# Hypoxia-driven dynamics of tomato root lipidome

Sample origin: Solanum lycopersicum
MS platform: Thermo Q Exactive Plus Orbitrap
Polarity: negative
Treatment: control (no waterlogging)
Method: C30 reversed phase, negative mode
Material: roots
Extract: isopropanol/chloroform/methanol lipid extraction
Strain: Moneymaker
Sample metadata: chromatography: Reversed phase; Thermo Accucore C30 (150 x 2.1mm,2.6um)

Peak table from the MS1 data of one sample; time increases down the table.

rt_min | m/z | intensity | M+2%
0.06 | 176.9122 | 1.2e5 | -
0.14 | 293.8695 | 2.5e5 | -
0.15 | 197.8070 | 2.7e5 | -
0.15 | 247.8793 | 1.5e5 | -
0.15 | 150.8883 | 9.8e4 | -
0.15 | 169.8625 | 7.8e4 | -
0.15 | 195.8100 | 2.2e5 | -
0.15 | 199.8042 | 1.3e5 | -
0.15 | 207.8360 | 1.2e5 | -
0.16 | 134.9205 | 1.1e5 | -
0.17 | 144.8654 | 9.3e4 | -
0.17 | 115.8786 | 8.7e4 | -
0.18 | 289.8463 | 1.4e5 | -
0.19 | 101.9399 | 3.5e5 | -
0.19 | 144.9173 | 1.0e5 | -
0.21 | 417.8755 | 1.9e5 | -
0.21 | 201.8582 | 1.1e5 | -
0.24 | 115.8793 | 8.7e4 | -
0.24 | 100.9244 | 4.7e5 | -
0.24 | 117.9176 | 3.6e5 | -
0.24 | 259.9004 | 1.6e5 | -
0.24 | 102.9304 | 8.5e4 | -
0.26 | 144.9794 | 8.1e4 | -
0.26 | 115.9602 | 7.3e4 | -
0.33 | 113.9248 | 5.5e5 | -
0.33 | 144.9163 | 9.6e4 | -
0.33 | 117.9349 | 4.0e5 | -
0.35 | 113.0229 | 6.4e4 | -
0.38 | 115.9593 | 7.2e4 | -
0.42 | 293.1758 | 7.9e4 | -
0.44 | 100.9244 | 3.5e5 | -
0.44 | 117.9176 | 3.0e5 | -
0.44 | 117.9236 | 1.0e5 | -
0.46 | 197.8071 | 1.1e5 | -
0.46 | 144.8670 | 6.9e4 | -
0.47 | 131.9143 | 3.6e5 | -
0.47 | 144.9796 | 7.1e4 | -
0.49 | 144.8654 | 7.7e4 | -
0.50 | 115.9150 | 7.4e4 | -
0.50 | 115.8791 | 7.0e4 | -
0.52 | 100.9244 | 3.7e5 | -
0.52 | 134.9205 | 9.0e4 | -
0.53 | 197.8071 | 1.1e5 | -
0.53 | 195.8100 | 8.9e4 | -
0.55 | 100.9244 | 3.5e5 | -
0.55 | 146.9374 | 7.0e4 | -
0.55 | 225.8968 | 6.1e4 | -
0.58 | 100.9244 | 3.3e5 | -
0.58 | 131.9143 | 3.0e5 | -
0.58 | 115.9603 | 6.2e4 | -
0.62 | 113.9248 | 4.8e5 | -
0.65 | 144.9164 | 7.2e4 | -
0.69 | 115.9151 | 6.9e4 | -
0.70 | 100.9244 | 3.1e5 | -
0.70 | 146.9221 | 1.5e5 | -
0.70 | 182.9876 | 8.6e4 | -
0.70 | 115.8787 | 6.1e4 | -
0.71 | 113.9248 | 4.4e5 | -
0.71 | 131.9143 | 2.9e5 | -
0.71 | 160.9343 | 6.7e4 | -
0.77 | 142.9277 | 5.5e5 | -
0.77 | 144.8664 | 6.3e4 | -
0.77 | 115.8794 | 6.2e4 | -
0.82 | 131.9143 | 4.3e5 | -
0.82 | 101.9399 | 2.2e5 | -
0.82 | 144.9177 | 7.4e4 | -
0.83 | 117.9176 | 4.0e5 | -
0.83 | 132.8989 | 3.2e5 | -
0.83 | 165.8933 | 2.8e5 | -
0.83 | 130.9276 | 2.4e5 | -
0.83 | 163.8392 | 2.3e5 | -
0.83 | 165.8362 | 2.2e5 | -
0.83 | 115.9154 | 8.9e4 | -
0.83 | 171.9459 | 6.3e4 | -
0.85 | 365.0180 | 2.1e5 | -
0.85 | 261.9140 | 1.3e5 | -
0.85 | 260.9161 | 1.2e5 | -
0.85 | 183.8970 | 9.4e4 | -
0.85 | 173.8681 | 7.4e4 | -
0.88 | 157.0495 | 4.3e5 | -
0.88 | 306.9190 | 4.3e5 | -
0.88 | 322.8929 | 3.7e5 | -
0.88 | 230.8996 | 3.3e5 | -
0.88 | 131.0336 | 3.2e5 | -
0.88 | 113.0227 | 3.1e5 | -
0.88 | 659.2165 | 2.6e5 | -
0.88 | 268.0310 | 2.6e5 | -
0.88 | 623.2394 | 2.3e5 | -
0.88 | 296.0623 | 2.1e5 | -
0.88 | 669.2455 | 1.7e5 | -
0.88 | 555.1638 | 1.5e5 | -
0.88 | 371.0985 | 1.4e5 | -
0.88 | 318.0902 | 1.4e5 | -
0.88 | 127.0363 | 1.4e5 | -
0.88 | 112.9782 | 1.2e5 | -
0.88 | 565.1919 | 1.1e5 | -
0.88 | 348.8957 | 1.1e5 | -
0.88 | 559.1282 | 1.0e5 | -
0.88 | 461.1611 | 9.6e4 | -
0.88 | 134.8638 | 8.4e4 | -
0.88 | 475.2183 | 8.2e4 | -
0.88 | 297.1110 | 7.6e4 | -
0.88 | 159.0393 | 6.0e4 | -
0.91 | 282.1135 | 5.5e5 | -
0.91 | 268.0594 | 5.4e5 | -
0.91 | 142.9974 | 5.3e5 | -
0.91 | 358.0828 | 5.1e5 | -
0.91 | 348.0537 | 4.9e5 | -
0.91 | 355.1019 | 4.9e5 | -
0.91 | 316.9477 | 4.8e5 | -
0.91 | 152.8826 | 4.7e5 | -
0.91 | 244.8765 | 4.6e5 | -
0.91 | 172.9403 | 4.3e5 | -
0.91 | 150.8858 | 4.3e5 | -
0.91 | 111.0073 | 4.2e5 | -
0.91 | 120.9263 | 3.9e5 | -
0.91 | 374.1245 | 3.9e5 | -
0.91 | 332.9218 | 3.7e5 | -
0.91 | 186.1127 | 3.5e5 | -
0.91 | 160.9145 | 3.3e5 | -
0.91 | 296.8901 | 3.3e5 | -
0.91 | 226.9960 | 3.3e5 | -
0.91 | 391.0802 | 3.3e5 | -
0.91 | 119.9456 | 3.1e5 | -
0.91 | 129.9744 | 3.0e5 | -
0.91 | 256.9026 | 2.9e5 | -
0.91 | 250.0567 | 2.9e5 | -
0.91 | 385.1140 | 2.9e5 | -
0.91 | 361.0697 | 2.8e5 | -
0.91 | 312.8644 | 2.8e5 | -
0.91 | 365.1374 | 2.7e5 | -
0.91 | 186.9173 | 2.7e5 | -
0.91 | 246.8737 | 2.6e5 | -
0.91 | 172.0241 | 2.6e5 | -
0.91 | 327.1215 | 2.5e5 | -
0.91 | 421.0909 | 2.5e5 | -
0.91 | 299.0903 | 2.5e5 | -
0.91 | 261.1342 | 2.5e5 | -
0.91 | 242.0244 | 2.4e5 | -
0.91 | 309.1193 | 2.4e5 | -
0.91 | 280.9082 | 2.3e5 | -
0.91 | 390.8806 | 2.2e5 | -
0.91 | 449.1451 | 2.1e5 | -
0.91 | 350.0507 | 2.0e5 | -
0.91 | 359.0773 | 2.0e5 | -
0.91 | 255.0908 | 1.9e5 | -
0.91 | 314.8613 | 1.9e5 | -
0.91 | 145.0130 | 1.9e5 | -
0.91 | 431.1924 | 1.9e5 | -
0.91 | 228.9932 | 1.8e5 | -
0.91 | 270.8795 | 1.8e5 | -
0.91 | 132.8665 | 1.8e5 | -
0.91 | 391.1613 | 1.7e5 | -
0.91 | 439.1161 | 1.7e5 | -
0.91 | 611.2553 | 1.7e5 | -
0.91 | 324.8900 | 1.7e5 | -
0.91 | 304.8325 | 1.7e5 | -
0.91 | 257.0885 | 1.6e5 | -
0.91 | 469.1929 | 1.6e5 | -
0.91 | 378.1114 | 1.5e5 | -
0.91 | 383.1477 | 1.5e5 | -
0.91 | 296.0823 | 1.5e5 | -
0.91 | 474.1767 | 1.5e5 | -
0.91 | 265.0565 | 1.4e5 | -
0.91 | 357.1072 | 1.3e5 | -
0.91 | 400.9093 | 1.3e5 | -
0.91 | 338.8669 | 1.2e5 | -
0.91 | 298.1083 | 1.2e5 | -
0.91 | 401.1091 | 1.2e5 | -
0.91 | 344.1138 | 1.1e5 | -
0.91 | 441.1977 | 1.1e5 | -
0.91 | 225.0611 | 1.1e5 | -
0.91 | 215.0322 | 1.0e5 | -
0.91 | 204.0507 | 1.0e5 | -
0.91 | 237.0248 | 1.0e5 | -
0.91 | 213.9632 | 9.6e4 | -
0.91 | 369.1321 | 9.3e4 | -
0.91 | 375.1663 | 9.2e4 | -
0.91 | 389.1456 | 9.0e4 | -
0.91 | 272.8768 | 8.4e4 | -
0.91 | 447.1504 | 8.4e4 | -
0.91 | 639.2351 | 8.3e4 | -
0.91 | 381.1319 | 8.2e4 | -
0.91 | 341.1271 | 8.2e4 | -
0.91 | 433.2076 | 7.9e4 | -
0.91 | 371.1367 | 7.7e4 | -
0.91 | 641.2497 | 7.6e4 | -
0.91 | 215.0044 | 7.2e4 | -
0.91 | 226.0119 | 7.2e4 | -
0.91 | 274.9716 | 7.1e4 | -
0.91 | 155.0338 | 6.9e4 | -
0.93 | 393.1771 | 1.5e5 | -
0.93 | 112.9788 | 1.2e5 | -
0.96 | 113.0238 | 2.1e5 | -
0.96 | 164.0342 | 1.4e5 | -
0.96 | 333.1929 | 1.2e5 | -
0.96 | 137.0343 | 9.0e4 | -
0.96 | 174.0115 | 7.8e4 | -
0.99 | 159.0651 | 5.0e5 | -
0.99 | 149.0232 | 5.0e5 | -
0.99 | 167.0339 | 4.8e5 | -
0.99 | 214.1443 | 4.4e5 | -
0.99 | 249.0613 | 4.4e5 | -
0.99 | 278.0881 | 4.2e5 | -
0.99 | 130.9429 | 3.7e5 | -
0.99 | 147.0651 | 3.6e5 | -
0.99 | 196.0243 | 3.4e5 | -
0.99 | 337.1506 | 3.2e5 | -
0.99 | 407.1562 | 3.1e5 | -
0.99 | 301.0715 | 2.8e5 | -
0.99 | 215.0919 | 2.5e5 | -
0.99 | 177.0184 | 2.5e5 | -
0.99 | 237.0765 | 2.4e5 | -
0.99 | 569.2444 | 2.4e5 | -
0.99 | 163.0237 | 2.3e5 | -
0.99 | 161.0808 | 2.0e5 | -
0.99 | 193.0498 | 2.0e5 | -
0.99 | 265.1194 | 1.8e5 | -
0.99 | 208.0067 | 1.8e5 | -
0.99 | 117.0179 | 1.8e5 | -
0.99 | 154.0135 | 1.8e5 | -
0.99 | 229.1076 | 1.8e5 | -
0.99 | 239.1053 | 1.7e5 | -
0.99 | 200.1285 | 1.7e5 | -
0.99 | 231.0870 | 1.7e5 | -
0.99 | 235.0607 | 1.6e5 | -
0.99 | 410.0752 | 1.6e5 | -
0.99 | 379.1255 | 1.5e5 | -
0.99 | 203.0554 | 1.4e5 | -
0.99 | 419.1562 | 1.4e5 | -
0.99 | 232.0822 | 1.4e5 | -
0.99 | 103.0385 | 1.3e5 | -
0.99 | 212.9203 | 1.3e5 | -
0.99 | 270.0562 | 1.3e5 | -
0.99 | 198.0401 | 1.2e5 | -
0.99 | 165.0182 | 1.2e5 | -
0.99 | 283.1176 | 1.1e5 | -
0.99 | 197.0448 | 1.1e5 | -
0.99 | 115.0021 | 1.0e5 | -
0.99 | 345.1556 | 9.4e4 | -
0.99 | 182.0450 | 9.1e4 | -
0.99 | 245.1029 | 8.8e4 | -
0.99 | 115.0386 | 8.4e4 | -
0.99 | 214.1078 | 8.0e4 | -
0.99 | 225.0763 | 7.9e4 | -
0.99 | 211.0605 | 7.5e4 | -
0.99 | 112.0026 | 7.4e4 | -
0.99 | 169.0496 | 7.4e4 | -
0.99 | 101.0229 | 6.4e4 | -
1.01 | 145.0495 | 5.2e5 | -
1.01 | 199.0968 | 5.1e5 | -
1.01 | 189.1124 | 5.1e5 | -
1.01 | 175.0966 | 5.1e5 | -
1.01 | 281.0456 | 4.8e5 | -
1.01 | 169.0860 | 4.8e5 | -
1.01 | 181.0245 | 4.5e5 | -
1.01 | 171.0653 | 4.4e5 | -
1.01 | 117.0543 | 4.3e5 | -
1.01 | 307.1550 | 4.2e5 | -
1.01 | 269.1394 | 4.1e5 | -
1.01 | 213.1126 | 3.9e5 | -
1.01 | 217.1076 | 3.8e5 | -
1.01 | 235.1699 | 3.8e5 | -
1.01 | 227.0920 | 3.4e5 | -
1.01 | 209.0813 | 3.4e5 | -
1.01 | 177.0547 | 3.3e5 | -
1.01 | 287.1500 | 3.2e5 | -
1.01 | 479.2134 | 3.2e5 | -
1.01 | 195.0655 | 3.1e5 | -
1.01 | 257.1030 | 2.9e5 | -
1.01 | 108.0440 | 2.8e5 | -
1.01 | 197.0812 | 2.7e5 | -
1.01 | 493.2287 | 2.7e5 | -
1.01 | 179.0341 | 2.6e5 | -
1.01 | 203.0919 | 2.6e5 | -
1.01 | 207.0656 | 2.6e5 | -
1.01 | 243.1235 | 2.6e5 | -
1.01 | 231.1597 | 2.5e5 | -
1.01 | 297.1707 | 2.5e5 | -
1.01 | 497.2239 | 2.4e5 | -
1.01 | 317.1604 | 2.4e5 | -
1.01 | 287.0020 | 2.4e5 | -
1.01 | 157.0859 | 2.4e5 | -
1.01 | 393.0495 | 2.3e5 | -
1.01 | 285.1343 | 2.3e5 | -
1.01 | 165.0547 | 2.3e5 | -
1.01 | 271.1551 | 2.2e5 | -
1.01 | 163.0390 | 2.2e5 | -
1.01 | 153.0294 | 2.2e5 | -
1.01 | 283.1551 | 2.1e5 | -
1.01 | 143.0702 | 2.1e5 | -
1.01 | 271.0607 | 2.1e5 | -
1.01 | 323.1863 | 2.0e5 | -
1.01 | 204.0659 | 1.9e5 | -
1.01 | 245.1392 | 1.9e5 | -
1.01 | 239.0922 | 1.9e5 | -
1.01 | 201.0761 | 1.8e5 | -
1.01 | 164.9465 | 1.8e5 | -
1.01 | 159.0288 | 1.8e5 | -
1.01 | 583.2605 | 1.8e5 | -
1.01 | 379.1612 | 1.8e5 | -
1.01 | 135.0439 | 1.7e5 | -
1.01 | 231.1234 | 1.7e5 | -
1.01 | 318.0618 | 1.7e5 | -
1.01 | 341.1967 | 1.7e5 | -
1.01 | 273.1707 | 1.7e5 | -
1.01 | 332.9920 | 1.6e5 | -
1.01 | 168.0292 | 1.6e5 | -
1.01 | 189.0760 | 1.5e5 | -
1.01 | 625.2711 | 1.5e5 | -
1.01 | 253.1082 | 1.5e5 | -
1.01 | 241.1078 | 1.4e5 | -
1.01 | 249.1342 | 1.4e5 | -
1.01 | 353.1604 | 1.3e5 | -
1.01 | 155.0702 | 1.3e5 | -
1.01 | 219.1233 | 1.3e5 | -
1.01 | 173.0002 | 1.3e5 | -
1.01 | 273.1343 | 1.3e5 | -
1.01 | 213.0763 | 1.3e5 | -
1.01 | 259.1187 | 1.2e5 | -
1.01 | 192.9957 | 1.2e5 | -
1.01 | 327.1812 | 1.2e5 | -
1.01 | 513.1187 | 1.2e5 | -
1.01 | 122.0233 | 1.1e5 | -
1.01 | 243.0870 | 1.1e5 | -
1.01 | 247.1184 | 1.1e5 | -
1.01 | 172.0393 | 1.1e5 | -
1.01 | 337.1290 | 1.1e5 | -
1.01 | 289.1656 | 1.1e5 | -
1.01 | 183.0654 | 1.0e5 | -
1.01 | 143.0337 | 9.9e4 | -
1.01 | 329.0861 | 9.8e4 | -
1.01 | 162.0185 | 9.8e4 | -
1.01 | 311.1502 | 9.7e4 | -
1.01 | 301.1292 | 9.7e4 | -
1.01 | 291.1450 | 9.7e4 | -
1.01 | 341.1605 | 9.4e4 | -
1.01 | 147.0439 | 9.4e4 | -
1.01 | 307.1914 | 8.8e4 | -
1.01 | 301.2020 | 8.8e4 | -
1.01 | 357.1918 | 8.7e4 | -
1.01 | 519.1081 | 8.4e4 | -
1.01 | 209.0449 | 8.3e4 | -
1.01 | 275.1500 | 8.2e4 | -
1.01 | 180.0293 | 8.1e4 | -
1.01 | 287.0446 | 8.0e4 | -
1.01 | 455.1919 | 7.8e4 | -
1.01 | 161.0444 | 7.2e4 | -
1.01 | 263.1287 | 6.3e4 | -
1.01 | 297.1343 | 5.9e4 | -
1.04 | 241.1442 | 4.8e5 | -
1.04 | 295.1550 | 3.9e5 | -
1.04 | 227.1285 | 3.9e5 | -
1.04 | 229.1441 | 3.7e5 | -
1.04 | 183.1018 | 2.6e5 | -
1.04 | 315.1814 | 2.5e5 | -
1.04 | 181.0861 | 2.5e5 | -
1.04 | 257.1394 | 2.3e5 | -
1.04 | 303.1449 | 2.3e5 | -
1.04 | 299.1499 | 2.1e5 | -
1.04 | 238.0717 | 1.9e5 | -
1.04 | 217.1439 | 1.6e5 | -
1.04 | 267.0874 | 1.6e5 | -
1.04 | 363.1665 | 1.5e5 | -
1.04 | 343.2126 | 1.4e5 | -
1.04 | 285.1707 | 1.4e5 | -
1.04 | 281.1393 | 1.1e5 | -
1.04 | 299.1862 | 1.0e5 | -
1.04 | 639.3748 | 9.9e4 | -
1.04 | 287.1863 | 9.9e4 | -
1.04 | 225.0556 | 9.8e4 | -
1.04 | 267.1238 | 9.4e4 | -
1.04 | 261.0980 | 9.3e4 | -
1.04 | 256.1917 | 8.9e4 | -
1.04 | 197.1176 | 8.0e4 | -
1.04 | 346.0754 | 6.7e4 | -
1.04 | 313.2020 | 6.3e4 | -
1.07 | 251.0172 | 3.3e5 | -
1.07 | 152.0341 | 2.9e5 | -
1.07 | 199.1332 | 2.4e5 | -
1.07 | 185.1174 | 1.9e5 | -
1.07 | 105.0178 | 1.5e5 | -
1.07 | 277.1443 | 9.6e4 | -
1.07 | 331.1219 | 8.6e4 | -
1.07 | 135.0286 | 7.7e4 | -
1.07 | 158.9675 | 7.7e4 | -
1.07 | 347.1711 | 7.6e4 | -
1.09 | 239.0711 | 4.7e5 | -
1.09 | 115.0750 | 2.7e5 | -
1.09 | 243.1599 | 2.3e5 | -
1.09 | 166.0499 | 1.3e5 | -
1.09 | 313.0718 | 1.1e5 | -
1.09 | 321.0070 | 1.1e5 | -
1.09 | 259.1549 | 9.1e4 | -
1.09 | 270.2075 | 7.4e4 | -
1.09 | 255.0661 | 6.1e4 | -
1.12 | 193.0862 | 4.5e5 | -
1.12 | 421.2079 | 3.0e5 | -
1.12 | 423.1636 | 2.1e5 | -
1.12 | 213.1489 | 7.1e4 | -
